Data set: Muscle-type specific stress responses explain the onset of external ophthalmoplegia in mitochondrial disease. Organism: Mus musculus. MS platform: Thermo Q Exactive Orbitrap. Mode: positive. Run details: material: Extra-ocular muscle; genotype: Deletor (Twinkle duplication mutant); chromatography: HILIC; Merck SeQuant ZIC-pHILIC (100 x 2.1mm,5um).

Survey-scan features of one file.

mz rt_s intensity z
118.086 843 1.4e7 1
94.930 843 1.2e7 -
74.096 847 1.0e7 -
118.086 852 1.3e7 -
126.103 853 2.6e6 1
74.096 865 8.7e6 -
118.086 868 1.2e7 -
203.150 868 7.0e6 1
74.096 870 8.7e6 -
118.086 883 1.3e7 -
74.096 886 1.1e7 -
104.107 897 2.6e6 -
104.107 901 5.7e6 -
62.060 904 4.8e6 1
118.086 910 1.5e7 -
104.107 916 8.2e7 1
74.096 916 1.2e7 -
132.077 917 2.3e6 -
62.060 921 2.3e6 -
104.107 927 1.4e8 1
74.096 927 1.6e7 -
104.107 933 1.3e8 -
74.096 934 1.8e7 1
118.086 934 1.6e7 -
74.096 946 1.7e7 -
74.097 950 1.3e7 -
74.096 953 1.6e7 -
74.096 962 1.1e7 -
104.107 962 7.0e6 -
118.086 967 1.5e7 -
130.086 969 5.2e6 -
147.113 972 2.0e7 1
212.095 973 1.5e7 1
74.096 973 9.2e6 -
246.181 973 8.7e6 1
112.087 978 3.2e6 -
118.086 981 1.4e7 1
74.096 981 1.2e7 -
104.107 981 3.4e6 -
74.096 996 1.0e7 -
74.096 1009 1.1e7 -
112.087 1009 1.1e7 1
175.119 1012 4.5e7 1
118.086 1023 1.3e7 -
74.096 1025 9.0e6 -
112.087 1026 8.9e6 -
118.086 1030 1.2e7 -
118.086 1033 1.3e7 -
74.096 1033 1.0e7 -
112.087 1033 9.0e6 1
132.077 1036 2.6e6 -
74.096 1038 9.4e6 -
118.086 1048 1.2e7 -
74.097 1052 9.4e6 -
112.087 1055 6.8e6 -
118.086 1062 1.4e7 -
74.096 1062 1.1e7 -
112.087 1066 6.6e6 -
74.096 1074 1.1e7 -
118.086 1075 1.3e7 -
74.096 1083 9.2e6 -
74.096 1088 9.9e6 -
118.086 1089 1.3e7 -
118.086 1098 1.3e7 -
74.096 1098 1.1e7 -
112.087 1098 4.1e6 -
74.096 1119 1.0e7 -
74.096 1134 8.6e6 -
118.086 1136 1.2e7 -
74.096 1146 9.4e6 -
118.086 1147 1.1e7 -
74.096 1162 1.0e7 -
118.086 1166 1.5e7 -
74.096 1166 1.3e7 -
112.087 1166 2.4e6 -
118.086 1204 1.3e7 -
74.096 1204 1.0e7 -
132.077 1205 3.3e6 -
74.096 1210 9.2e6 -
118.086 1211 1.3e7 -
74.096 1212 1.1e7 -
118.086 1223 1.2e7 -
74.096 1228 1.1e7 -
118.086 1237 1.2e7 -
74.096 1242 9.1e6 -
118.086 1247 1.2e7 1
74.096 1248 1.1e7 -
74.096 1266 1.1e7 -
132.077 1271 2.3e6 -
329.005 1274 2.5e6 1
327.008 1275 2.5e6 -
74.097 1279 6.3e6 -
74.096 1308 5.6e6 -
83.060 1308 2.4e6 -
74.096 1316 5.1e6 -
118.086 1316 3.9e6 -
74.097 1320 5.0e6 -
83.060 1328 2.3e6 -
74.096 1332 4.8e6 -
74.096 1334 4.5e6 -
118.086 1350 3.4e6 -
83.060 1350 3.3e6 -
74.096 1354 5.2e6 -
74.096 1358 4.7e6 -
83.060 1374 2.6e6 -
74.096 1378 4.1e6 -
83.060 1378 2.9e6 -
83.060 1384 2.4e6 -
74.096 1385 4.3e6 -
83.060 1404 2.9e6 -
83.060 1411 2.7e6 -
74.096 1421 4.0e6 -
74.096 1422 4.0e6 -
83.060 1422 2.8e6 -
